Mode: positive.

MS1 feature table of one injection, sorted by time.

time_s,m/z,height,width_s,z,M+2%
1030,1083.828,3.5e1,3,-,-
1030,555.554,8.1e1,7,-,-
1031,467.441,2.1e1,6,-,-
1032,631.594,8.2e1,10,-,-
1032,506.473,7.8e1,3,-,-
1032,537.514,7.8e1,5,-,-
1032,480.436,5.1e1,9,-,-
1032,146.984,5.1e1,7,-,-
1032,496.482,8.5e1,4,-,-
1032,651.657,8.2e1,4,-,-
1032,472.477,3.0e1,4,-,-
1034,495.465,3.1e1,5,-,-
1034,642.593,8.8e1,9,-,-
1034,668.617,7.2e1,3,-,-
1034,523.507,6.7e1,6,-,-
1034,712.669,5.6e1,4,-,-
1034,517.414,3.4e1,3,-,-
1034,491.449,2.1e1,4,-,-
1035,838.830,8.1e1,5,-,-
1035,533.469,7.4e1,2,-,-
1035,687.653,5.8e1,3,-,-
1035,906.824,6.3e1,5,-,-
1036,708.752,4.4e1,5,-,-
1036,747.712,2.0e1,4,-,-
1037,525.510,8.3e1,4,-,-
1038,673.888,5.8e1,8,-,-
1038,129.989,5.3e1,12,-,-
1038,1042.822,4.9e1,4,-,-
1038,654.617,7.7e1,3,-,-
1038,518.474,7.2e1,11,-,-
1038,545.468,5.1e1,4,-,-
1038,735.775,3.7e1,4,-,-
1039,661.638,8.8e1,4,-,-
1039,401.927,5.0e1,7,-,-
1039,547.481,5.7e1,3,-,-
1040,508.487,8.5e1,7,-,-
1040,546.499,8.2e1,3,-,-
1040,572.518,8.0e1,5,-,-
1040,702.661,7.7e1,6,-,-
1040,685.655,3.3e1,5,-,-
